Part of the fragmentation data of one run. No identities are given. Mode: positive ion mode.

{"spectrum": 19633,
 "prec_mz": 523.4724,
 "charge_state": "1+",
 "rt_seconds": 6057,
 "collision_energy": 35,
 "peaks": [[165.1556, 538], [183.2029, 1162], [184.0782, 771], [211.0831, 9999], [221.2027, 1282], [239.1252, 9813], [242.9202, 591], [267.2645, 603], [295.3306, 1080], [311.2310, 691], [315.3271, 603], [435.2606, 546], [467.3738, 745], [479.5638, 675], [495.4090, 504], [504.7219, 547], [505.4953, 837]]}

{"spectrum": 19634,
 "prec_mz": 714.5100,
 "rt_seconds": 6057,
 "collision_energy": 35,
 "peaks": [[573.5244, 9999]]}

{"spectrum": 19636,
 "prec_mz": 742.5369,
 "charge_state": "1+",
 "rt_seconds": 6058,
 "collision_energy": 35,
 "peaks": [[600.9705, 2069], [601.5835, 9999]]}

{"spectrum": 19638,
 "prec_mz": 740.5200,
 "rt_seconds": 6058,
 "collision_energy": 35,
 "peaks": [[598.9892, 691], [599.6077, 9999]]}

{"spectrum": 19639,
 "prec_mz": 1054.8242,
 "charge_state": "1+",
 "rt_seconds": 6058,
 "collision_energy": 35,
 "peaks": [[601.5044, 7519], [602.5754, 9999], [603.5272, 3330]]}

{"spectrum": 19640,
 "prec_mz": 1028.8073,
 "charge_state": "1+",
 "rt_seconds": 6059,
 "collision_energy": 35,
 "peaks": [[575.5931, 9394], [576.5812, 9999], [577.5999, 3164]]}

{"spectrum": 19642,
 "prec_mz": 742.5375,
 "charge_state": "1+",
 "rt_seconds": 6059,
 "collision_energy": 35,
 "peaks": [[600.8426, 1075], [601.5798, 9999]]}

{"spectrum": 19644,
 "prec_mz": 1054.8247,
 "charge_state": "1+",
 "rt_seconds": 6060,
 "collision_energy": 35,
 "peaks": [[599.5667, 743], [600.6438, 1361], [601.5465, 9999]]}

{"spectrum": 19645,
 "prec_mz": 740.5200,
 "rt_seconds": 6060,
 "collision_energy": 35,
 "peaks": [[599.5737, 9999]]}

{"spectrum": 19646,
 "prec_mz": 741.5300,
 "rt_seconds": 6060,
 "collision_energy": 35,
 "peaks": [[599.4149, 1139], [600.5342, 9999]]}

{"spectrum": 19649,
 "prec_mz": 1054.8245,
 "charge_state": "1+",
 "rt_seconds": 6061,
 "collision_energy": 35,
 "peaks": [[599.4764, 1179], [600.6530, 1980], [601.5248, 9999]]}

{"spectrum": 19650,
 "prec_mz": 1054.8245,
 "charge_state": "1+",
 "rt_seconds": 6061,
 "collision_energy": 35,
 "peaks": [[601.4893, 9999], [602.6689, 1446]]}

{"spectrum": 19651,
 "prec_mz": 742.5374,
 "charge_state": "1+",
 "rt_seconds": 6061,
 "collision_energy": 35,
 "peaks": [[601.5994, 1402], [602.7643, 2237], [603.5658, 9999]]}

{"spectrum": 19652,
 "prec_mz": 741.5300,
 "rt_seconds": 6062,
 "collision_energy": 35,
 "peaks": [[599.8721, 4472], [600.5546, 9999]]}

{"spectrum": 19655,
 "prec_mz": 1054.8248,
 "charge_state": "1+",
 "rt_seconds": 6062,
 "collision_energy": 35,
 "peaks": [[599.5093, 917], [600.7576, 3098], [601.5457, 9999]]}

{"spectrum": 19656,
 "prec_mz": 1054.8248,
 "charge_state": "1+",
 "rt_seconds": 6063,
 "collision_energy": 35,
 "peaks": [[601.5035, 9999], [602.5569, 1853]]}

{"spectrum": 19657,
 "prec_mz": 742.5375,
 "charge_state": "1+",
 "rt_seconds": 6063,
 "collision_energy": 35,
 "peaks": [[601.6141, 950], [602.8072, 2695], [603.6887, 9999]]}

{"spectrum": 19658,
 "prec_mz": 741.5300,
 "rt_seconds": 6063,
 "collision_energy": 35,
 "peaks": [[599.5253, 862], [600.6420, 9999], [643.1403, 404]]}

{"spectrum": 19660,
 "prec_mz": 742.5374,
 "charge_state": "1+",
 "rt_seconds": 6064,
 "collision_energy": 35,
 "peaks": [[601.5422, 6108], [602.5396, 9999]]}

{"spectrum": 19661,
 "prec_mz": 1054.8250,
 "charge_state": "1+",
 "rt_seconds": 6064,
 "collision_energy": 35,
 "peaks": [[601.5388, 9999], [602.5992, 1301]]}

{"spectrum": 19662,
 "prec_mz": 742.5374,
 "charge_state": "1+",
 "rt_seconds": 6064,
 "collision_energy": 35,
 "peaks": [[601.6231, 998], [602.7255, 2442], [603.5721, 9999]]}

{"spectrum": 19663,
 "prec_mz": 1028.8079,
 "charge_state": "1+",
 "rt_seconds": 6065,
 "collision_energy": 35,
 "peaks": [[575.4934, 5361], [576.5526, 9999], [577.6713, 5488]]}

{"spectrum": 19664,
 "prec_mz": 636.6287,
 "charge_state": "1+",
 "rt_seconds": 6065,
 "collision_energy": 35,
 "peaks": [[378.1349, 420], [487.8054, 400], [525.1677, 770], [581.4019, 623], [600.5694, 480], [618.7250, 9999]]}

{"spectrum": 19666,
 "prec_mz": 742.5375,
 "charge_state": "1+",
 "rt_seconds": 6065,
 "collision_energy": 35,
 "peaks": [[601.5298, 9999], [602.5862, 8485]]}

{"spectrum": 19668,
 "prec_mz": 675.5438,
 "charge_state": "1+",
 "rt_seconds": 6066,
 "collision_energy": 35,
 "peaks": [[447.3234, 839], [491.3287, 581], [499.4196, 737], [535.4980, 4653], [543.0403, 411], [588.7365, 703], [598.0004, 1240], [598.9030, 1401], [657.5135, 3999], [658.4880, 9999]]}

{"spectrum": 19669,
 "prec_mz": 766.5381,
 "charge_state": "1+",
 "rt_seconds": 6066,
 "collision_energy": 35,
 "peaks": [[625.5063, 9999], [749.4464, 436]]}

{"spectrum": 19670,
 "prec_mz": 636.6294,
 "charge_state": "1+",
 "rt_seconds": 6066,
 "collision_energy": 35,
 "peaks": [[504.4091, 527], [521.7662, 481], [548.7043, 473], [581.2986, 2084], [618.6077, 9999]]}

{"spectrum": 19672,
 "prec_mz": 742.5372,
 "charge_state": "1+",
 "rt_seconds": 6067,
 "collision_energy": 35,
 "peaks": [[601.5526, 5517], [602.5421, 9999]]}

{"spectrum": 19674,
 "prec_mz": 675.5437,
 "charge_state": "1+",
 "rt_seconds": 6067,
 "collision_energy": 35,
 "peaks": [[587.6063, 583], [598.3828, 483], [657.4649, 9999], [658.4648, 2522]]}

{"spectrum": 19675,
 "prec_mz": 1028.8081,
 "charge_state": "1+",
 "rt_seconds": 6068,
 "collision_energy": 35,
 "peaks": [[575.5818, 9999]]}

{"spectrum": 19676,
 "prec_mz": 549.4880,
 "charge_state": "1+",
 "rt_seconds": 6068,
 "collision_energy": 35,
 "peaks": [[210.9064, 7704], [219.1630, 1517], [239.1315, 2837], [247.1894, 9999], [257.0840, 917], [261.1835, 1815], [283.2805, 1769], [285.3400, 6708], [313.2900, 1306], [329.1895, 1667], [407.0819, 1055], [461.5233, 2436], [475.4213, 6620], [499.4453, 1152], [505.2556, 1271], [512.7217, 970], [514.3250, 1064], [531.4870, 3962]]}

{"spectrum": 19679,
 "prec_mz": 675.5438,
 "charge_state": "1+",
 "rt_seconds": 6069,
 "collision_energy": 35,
 "peaks": [[351.3142, 911], [455.2674, 1479], [484.3040, 652], [535.6951, 6576], [541.2614, 464], [591.2685, 1101], [598.3421, 646], [599.3527, 1760], [614.6198, 782], [657.5071, 7035], [658.5012, 9999], [659.2062, 1305]]}

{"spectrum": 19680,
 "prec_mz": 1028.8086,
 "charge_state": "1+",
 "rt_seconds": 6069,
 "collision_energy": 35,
 "peaks": [[573.4210, 467], [575.5569, 9999]]}

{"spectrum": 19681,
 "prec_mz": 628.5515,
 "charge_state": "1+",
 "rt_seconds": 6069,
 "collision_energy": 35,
 "peaks": [[355.3098, 8393], [383.4014, 4170], [523.4519, 9999], [611.1964, 1805]]}

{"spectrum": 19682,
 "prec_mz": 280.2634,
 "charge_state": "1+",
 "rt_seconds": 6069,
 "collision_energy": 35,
 "peaks": [[169.9790, 441], [179.1904, 435], [245.1713, 4860], [263.2876, 9999]]}

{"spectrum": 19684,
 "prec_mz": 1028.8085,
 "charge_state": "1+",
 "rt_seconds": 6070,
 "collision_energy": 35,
 "peaks": [[575.4706, 9999]]}

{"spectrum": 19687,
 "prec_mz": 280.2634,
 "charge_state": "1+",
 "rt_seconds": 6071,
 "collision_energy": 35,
 "peaks": [[245.2061, 4431], [263.3046, 9999]]}

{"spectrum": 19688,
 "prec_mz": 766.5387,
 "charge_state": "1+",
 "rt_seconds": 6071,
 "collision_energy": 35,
 "peaks": [[287.1337, 1348], [332.3330, 3391], [439.3533, 1572], [509.4433, 1288], [512.4492, 1194], [513.5315, 1892], [538.2556, 2341], [563.9713, 1814], [570.8021, 1898], [583.7421, 2922], [599.6501, 1457], [611.7116, 2551], [625.1646, 6689], [625.8110, 9999], [650.7585, 1676], [705.6924, 1145], [722.8260, 4472], [749.6217, 1000]]}

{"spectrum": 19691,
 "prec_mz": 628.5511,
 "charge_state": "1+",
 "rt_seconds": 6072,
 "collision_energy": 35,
 "peaks": [[355.3160, 7475], [383.3326, 4458], [523.4661, 9999], [611.1777, 1535]]}

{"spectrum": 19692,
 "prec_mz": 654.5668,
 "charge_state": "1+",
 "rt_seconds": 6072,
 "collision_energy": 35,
 "peaks": [[355.2502, 8725], [381.3163, 1479], [383.4020, 2086], [409.3702, 6332], [549.5488, 9999], [636.9849, 1457], [637.8005, 718]]}

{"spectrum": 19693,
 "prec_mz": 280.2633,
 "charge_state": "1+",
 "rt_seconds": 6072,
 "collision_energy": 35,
 "peaks": [[245.2059, 4660], [263.2025, 9999]]}

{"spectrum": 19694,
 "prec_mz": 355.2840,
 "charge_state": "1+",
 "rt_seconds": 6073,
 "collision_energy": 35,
 "peaks": [[108.9949, 1993], [110.9867, 671], [122.8464, 1487], [136.9356, 922], [151.1631, 1067], [211.0002, 9999], [284.8820, 429], [337.3088, 1417]]}

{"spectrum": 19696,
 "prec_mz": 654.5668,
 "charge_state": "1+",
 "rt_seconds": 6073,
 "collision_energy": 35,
 "peaks": [[355.3682, 9281], [381.3318, 1107], [383.4236, 1859], [409.4343, 4663], [521.5958, 566], [549.5055, 9999], [637.4457, 1333]]}

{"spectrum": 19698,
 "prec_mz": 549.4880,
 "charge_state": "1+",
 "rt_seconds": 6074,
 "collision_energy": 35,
 "peaks": [[165.0506, 712], [211.0595, 5058], [219.1943, 1498], [237.1870, 3598], [247.2481, 4836], [265.2791, 9999], [285.2951, 3269], [313.1863, 1348], [320.1207, 805], [321.3513, 1567], [419.0921, 1173], [450.2444, 493], [461.4240, 709], [463.4419, 917], [484.3464, 503], [500.0684, 771], [531.4781, 5190], [532.1351, 1315]]}

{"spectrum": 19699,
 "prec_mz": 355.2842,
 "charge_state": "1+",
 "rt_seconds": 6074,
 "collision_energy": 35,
 "peaks": [[109.0322, 1204], [111.0132, 796], [123.0595, 652], [137.1474, 602], [193.1488, 582], [211.0848, 9999], [337.2438, 1494]]}

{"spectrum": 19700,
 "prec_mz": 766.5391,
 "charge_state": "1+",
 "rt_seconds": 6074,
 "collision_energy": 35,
 "peaks": [[568.4575, 509], [593.4272, 972], [625.5893, 9999], [723.6502, 980], [748.8046, 648]]}

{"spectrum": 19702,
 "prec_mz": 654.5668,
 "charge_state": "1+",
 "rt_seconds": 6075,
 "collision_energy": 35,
 "peaks": [[355.3246, 8808], [381.4107, 1463], [383.4532, 2033], [549.5061, 9999], [637.3277, 2907]]}

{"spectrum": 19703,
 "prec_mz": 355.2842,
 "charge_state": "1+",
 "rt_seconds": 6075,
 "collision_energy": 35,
 "peaks": [[109.0116, 863], [111.0747, 517], [123.1079, 1150], [137.0367, 760], [193.0828, 564], [211.0727, 9999], [337.2563, 1247]]}

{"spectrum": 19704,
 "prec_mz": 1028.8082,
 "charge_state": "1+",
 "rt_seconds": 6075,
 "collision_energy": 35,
 "peaks": [[575.5383, 9999], [576.5898, 7358]]}

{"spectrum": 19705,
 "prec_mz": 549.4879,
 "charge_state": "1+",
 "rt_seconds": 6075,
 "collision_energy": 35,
 "peaks": [[173.0356, 637], [195.1165, 479], [210.9450, 630], [218.0019, 420], [247.2811, 576], [265.2427, 9999], [269.2601, 536], [285.2999, 865], [317.3296, 441], [321.3325, 2335], [325.2294, 511], [341.2308, 838], [367.3041, 426], [531.1872, 1736]]}

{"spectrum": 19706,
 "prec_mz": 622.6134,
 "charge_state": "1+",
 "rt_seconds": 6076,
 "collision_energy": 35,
 "peaks": [[604.5225, 9999], [605.3135, 612]]}

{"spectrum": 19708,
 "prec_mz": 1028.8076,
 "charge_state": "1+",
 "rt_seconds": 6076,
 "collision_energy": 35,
 "peaks": [[575.5809, 9999], [576.5664, 4655]]}

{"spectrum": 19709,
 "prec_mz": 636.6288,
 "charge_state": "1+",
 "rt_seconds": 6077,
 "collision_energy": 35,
 "peaks": [[247.2383, 710], [341.0956, 855], [349.3507, 735], [380.4182, 783], [392.1287, 799], [430.4710, 871], [489.6531, 1460], [510.3010, 889], [522.5167, 714], [548.2628, 1797], [549.6404, 701], [560.4745, 1300], [578.5169, 1920], [591.4854, 1853], [594.3881, 1456], [601.2491, 723], [618.7049, 9999], [622.8217, 726]]}

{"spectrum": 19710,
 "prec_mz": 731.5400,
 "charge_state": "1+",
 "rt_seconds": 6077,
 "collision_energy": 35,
 "peaks": [[576.3939, 519], [589.5540, 9999], [590.5555, 8276], [713.2006, 526]]}

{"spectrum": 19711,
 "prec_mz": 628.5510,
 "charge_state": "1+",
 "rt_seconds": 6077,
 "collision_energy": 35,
 "peaks": [[327.2564, 563], [355.3584, 9999], [356.3275, 3449], [383.3873, 5908], [384.4310, 2544], [523.5048, 7944], [524.5826, 7509], [611.4431, 468], [612.3351, 693]]}

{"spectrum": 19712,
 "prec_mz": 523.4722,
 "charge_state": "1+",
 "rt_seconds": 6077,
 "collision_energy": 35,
 "peaks": [[211.0306, 8861], [212.1916, 2676], [221.0807, 424], [229.2437, 562], [239.1579, 9999], [240.1725, 1581], [267.0662, 743], [281.1649, 561], [285.2774, 1435], [289.1124, 1290], [291.1555, 1365], [331.7554, 2464], [403.0903, 1567], [435.0411, 1117], [464.2270, 803], [492.8831, 873], [506.2044, 7411], [507.0126, 1317]]}

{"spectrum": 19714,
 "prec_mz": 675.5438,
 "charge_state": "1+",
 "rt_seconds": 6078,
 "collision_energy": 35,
 "peaks": [[350.2711, 404], [486.2659, 518], [598.4024, 637], [657.5159, 9999]]}

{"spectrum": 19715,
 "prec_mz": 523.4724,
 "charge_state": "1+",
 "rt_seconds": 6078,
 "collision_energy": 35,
 "peaks": [[151.0855, 428], [182.9819, 671], [193.1138, 862], [211.0739, 9999], [221.2330, 1124], [239.0652, 8520], [285.1159, 773], [478.3693, 629], [487.3828, 420], [491.0350, 457], [505.2894, 2417], [506.2675, 661]]}

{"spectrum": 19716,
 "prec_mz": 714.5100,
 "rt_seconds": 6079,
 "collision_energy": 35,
 "peaks": [[573.5702, 9999]]}

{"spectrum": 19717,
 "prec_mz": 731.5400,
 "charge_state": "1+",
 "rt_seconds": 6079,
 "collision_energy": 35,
 "peaks": [[575.4648, 791], [589.5452, 9999], [590.5584, 3767], [713.3516, 455]]}

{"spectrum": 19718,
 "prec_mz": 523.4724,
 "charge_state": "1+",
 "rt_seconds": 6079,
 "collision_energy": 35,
 "peaks": [[182.9679, 666], [210.9737, 9999], [221.9990, 480], [228.1104, 519], [239.0809, 5922], [295.3643, 490], [313.3031, 933], [339.2009, 581], [481.6592, 461], [506.4206, 2939], [507.2689, 3293]]}

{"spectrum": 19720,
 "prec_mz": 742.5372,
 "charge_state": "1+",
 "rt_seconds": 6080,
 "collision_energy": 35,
 "peaks": [[601.5278, 9999]]}

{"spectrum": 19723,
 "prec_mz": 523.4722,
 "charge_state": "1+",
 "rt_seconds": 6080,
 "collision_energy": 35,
 "peaks": [[165.0920, 997], [211.0702, 9999], [220.8954, 827], [229.1963, 918], [239.1039, 6166], [284.0071, 837], [285.3172, 702], [295.3327, 793], [297.3120, 635], [397.4871, 1562], [417.1843, 687], [435.7215, 994], [463.5171, 417], [504.4196, 665], [505.8604, 1731]]}

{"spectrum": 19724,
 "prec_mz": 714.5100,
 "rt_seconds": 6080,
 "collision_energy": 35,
 "peaks": [[573.4727, 9999]]}

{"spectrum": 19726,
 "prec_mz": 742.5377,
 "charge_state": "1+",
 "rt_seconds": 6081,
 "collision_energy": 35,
 "peaks": [[601.4891, 9999]]}

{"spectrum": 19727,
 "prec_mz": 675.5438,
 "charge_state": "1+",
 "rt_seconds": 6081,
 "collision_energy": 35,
 "peaks": [[336.2776, 1593], [337.2864, 557], [598.5220, 1020], [656.2808, 544], [657.6012, 9999]]}

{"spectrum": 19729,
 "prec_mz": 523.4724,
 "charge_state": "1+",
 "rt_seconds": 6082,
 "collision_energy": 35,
 "peaks": [[211.0103, 9999], [221.2022, 1376], [224.9243, 928], [239.0954, 8857], [285.3427, 420], [295.2482, 709], [463.2416, 821], [506.2712, 571]]}

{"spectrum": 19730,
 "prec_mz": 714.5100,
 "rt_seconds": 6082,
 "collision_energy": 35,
 "peaks": [[573.4822, 9999]]}

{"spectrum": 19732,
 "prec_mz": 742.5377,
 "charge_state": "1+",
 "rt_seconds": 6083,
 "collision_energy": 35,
 "peaks": [[601.1000, 3481], [601.7166, 9999]]}

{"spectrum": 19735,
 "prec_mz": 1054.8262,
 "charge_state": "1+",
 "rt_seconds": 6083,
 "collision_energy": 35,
 "peaks": [[600.8992, 2217], [601.5952, 9999]]}

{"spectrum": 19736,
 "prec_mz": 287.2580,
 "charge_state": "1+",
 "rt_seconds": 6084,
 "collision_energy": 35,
 "peaks": [[109.1141, 651], [241.2213, 485], [242.1146, 846], [269.2689, 9999]]}

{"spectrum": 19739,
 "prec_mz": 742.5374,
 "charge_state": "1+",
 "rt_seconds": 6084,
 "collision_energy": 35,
 "peaks": [[601.5663, 1119], [602.7584, 2130], [603.6545, 9999]]}

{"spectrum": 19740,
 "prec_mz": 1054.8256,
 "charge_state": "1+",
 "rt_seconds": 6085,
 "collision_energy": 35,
 "peaks": [[600.6689, 931], [601.5690, 9999]]}

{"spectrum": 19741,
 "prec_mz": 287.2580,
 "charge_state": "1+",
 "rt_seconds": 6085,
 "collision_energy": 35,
 "peaks": [[269.1431, 9999]]}

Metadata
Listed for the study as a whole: food metagenome, blank sample
Instrument: LTQ-FT (Thermo Fisher Scientific)
Run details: food: Cheeses (processed); organism: food metagenome
Title: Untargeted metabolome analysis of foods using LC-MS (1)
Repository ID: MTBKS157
